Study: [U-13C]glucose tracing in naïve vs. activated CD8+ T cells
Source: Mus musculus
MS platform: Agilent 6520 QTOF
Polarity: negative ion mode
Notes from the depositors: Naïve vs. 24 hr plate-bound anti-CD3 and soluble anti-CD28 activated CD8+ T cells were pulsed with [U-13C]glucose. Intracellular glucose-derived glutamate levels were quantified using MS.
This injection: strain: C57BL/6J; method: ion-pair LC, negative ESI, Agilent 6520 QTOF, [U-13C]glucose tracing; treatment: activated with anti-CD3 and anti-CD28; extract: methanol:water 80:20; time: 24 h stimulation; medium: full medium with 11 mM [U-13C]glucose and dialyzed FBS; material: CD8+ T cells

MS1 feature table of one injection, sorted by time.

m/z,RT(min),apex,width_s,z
694.104,8.50,1.8e3,8,-
378.910,8.50,1.3e3,2,-
263.931,8.50,2.3e3,10,-
276.954,8.50,1.9e3,12,-
616.899,8.50,1.4e3,7,-
164.939,8.51,2.1e3,5,-
408.933,8.51,1.8e3,11,-
264.927,8.51,4.7e3,10,1
502.919,8.51,4.6e3,8,1
501.921,8.51,3.6e3,8,-
342.945,8.51,2.3e3,11,-
116.986,8.51,1.8e3,12,-
614.900,8.51,1.6e3,7,-
456.927,8.51,1.4e3,9,-
294.951,8.51,1.2e3,11,-
275.959,8.52,3.6e3,10,-
956.975,8.52,1.7e3,16,-
568.909,8.52,1.2e3,10,-
341.947,8.53,2.4e3,11,-
455.927,8.53,1.4e3,9,-
390.929,8.53,2.2e3,11,-
392.908,8.53,2.0e3,12,1
376.910,8.53,1.7e3,10,-
506.888,8.53,1.3e3,7,-
378.907,8.54,1.4e3,8,-
618.078,8.54,1.3e3,1,-
322.942,8.54,3.7e3,14,-
454.927,8.54,2.1e3,11,-
265.930,8.54,1.2e3,6,-
323.944,8.55,1.5e3,10,-
208.961,8.55,1.9e3,18,-
324.940,8.55,1.5e3,8,-
957.970,8.55,2.7e3,17,-
289.948,8.56,1.2e3,12,-
148.949,8.57,4.2e3,15,-
210.948,8.58,2.8e3,18,-
279.922,8.58,1.4e3,6,-
278.921,8.58,2.9e3,15,-
150.947,8.60,1.9e3,16,-
688.093,8.61,1.3e3,10,-
